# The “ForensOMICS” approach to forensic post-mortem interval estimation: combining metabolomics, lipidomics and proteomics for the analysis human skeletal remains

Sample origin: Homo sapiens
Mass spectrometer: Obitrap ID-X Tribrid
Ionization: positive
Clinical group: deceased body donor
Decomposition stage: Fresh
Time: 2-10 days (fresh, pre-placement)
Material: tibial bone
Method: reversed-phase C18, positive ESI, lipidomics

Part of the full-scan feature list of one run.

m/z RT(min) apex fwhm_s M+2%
591.4994 5.78 8.9e5 8 -
646.9722 5.78 7.7e5 4 -
775.4860 5.78 7.6e5 4 -
513.4208 5.78 7.6e5 4 -
419.3538 5.78 7.6e5 3 -
838.6410 5.78 7.2e5 12 -
628.4649 5.78 7.2e5 6 -
910.1264 5.78 7.1e5 4 -
585.4442 5.78 7.1e5 3 -
761.5925 5.78 6.7e5 4 -
794.6525 5.78 6.4e5 4 -
598.4207 5.78 6.4e5 5 -
510.4380 5.78 6.3e5 9 -
823.0764 5.78 6.1e5 7 -
695.5121 5.78 6.0e5 4 -
881.1191 5.78 5.9e5 6 -
493.6522 5.78 5.6e5 5 -
514.3921 5.78 5.6e5 9 -
657.5075 5.79 1.0e6 12 -
665.7985 5.81 5.7e5 11 -
711.5428 5.85 5.4e5 3 -
734.5229 5.88 2.3e6 6 -
629.4747 5.88 1.6e6 9 -
378.3595 5.88 1.6e6 4 -
616.9608 5.88 1.4e6 2 -
583.0768 5.88 1.4e6 8 -
422.3856 5.88 1.3e6 5 -
593.0898 5.88 1.3e6 5 -
793.0660 5.88 1.2e6 4 -
528.4072 5.88 1.2e6 7 -
452.3963 5.88 1.1e6 5 -
665.7982 5.88 1.1e6 2 -
476.3080 5.88 1.1e6 6 -
621.3945 5.88 1.1e6 2 -
701.5609 5.88 1.1e6 5 -
731.4602 5.88 1.0e6 5 -
687.4337 5.88 1.0e6 5 -
466.4117 5.88 1.0e6 4 -
408.3700 5.88 1.0e6 4 -
665.4209 5.88 1.0e6 5 -
690.9979 5.88 1.0e6 4 -
567.0285 5.88 9.2e5 5 -
540.4484 5.88 9.2e5 6 -
709.9482 5.88 9.0e5 2 -
439.3838 5.88 8.7e5 2 -
946.1550 5.88 8.6e5 5 -
627.1038 5.88 7.6e5 2 -
452.3596 5.88 7.5e5 3 -
641.7791 5.88 7.4e5 3 -
614.4487 5.88 7.3e5 2 -
601.4722 5.88 6.8e5 5 -
508.3271 5.88 6.6e5 6 -
643.9089 5.88 6.4e5 6 -
364.3435 5.88 6.3e5 15 -
436.3648 5.88 6.3e5 3 -
782.5707 5.88 5.9e5 7 -
552.6877 5.88 5.8e5 12 -
854.6716 5.88 5.8e5 19 -
775.5695 5.88 5.7e5 12 -
727.5279 5.88 5.6e5 6 -
493.9865 5.88 5.5e5 3 -
808.6301 5.88 5.5e5 19 -
589.4836 5.88 5.5e5 7 -
658.4765 5.88 5.4e5 5 -
695.1490 5.88 5.4e5 6 -
607.4946 5.91 1.3e6 6 -
1096.7948 5.91 8.9e5 5 -
656.5836 5.97 1.3e6 8 -
575.5044 5.97 6.1e5 5 -
491.3756 5.98 1.9e6 12 -
655.4922 5.98 1.8e6 8 -
519.0438 5.98 1.6e6 12 -
539.0507 5.98 1.4e6 13 -
483.8797 5.98 1.1e6 6 -
509.7002 5.98 9.4e5 7 -
695.5120 5.98 5.7e5 12 -
672.5779 5.98 5.3e5 19 -
650.5368 6.01 5.4e5 7 -
881.6909 6.02 5.4e5 12 -
682.5992 6.04 2.3e6 7 -
619.5308 6.04 6.7e5 9 -
880.6876 6.05 7.8e5 11 -
601.5205 6.05 6.7e5 6 -
660.5233 6.05 5.6e5 9 -
567.3626 6.09 6.6e5 8 -
525.0443 6.09 6.5e5 8 -
828.6561 6.09 5.4e5 17 -
622.4408 6.09 7.6e5 6 -
539.7196 6.11 5.5e5 12 -
1169.8550 6.12 1.3e6 7 -
1052.7680 6.12 1.3e6 3 -
1140.8199 6.12 1.1e6 10 -
644.5471 6.12 6.9e5 16 -
1185.8495 6.12 6.8e5 12 -
833.6400 6.12 5.7e5 12 -
924.2707 6.19 1.9e6 5 62
534.3880 6.19 1.6e6 2 -
422.3856 6.19 1.2e6 13 -
538.0121 6.19 6.5e5 3 -
907.7053 6.19 6.4e5 2 -
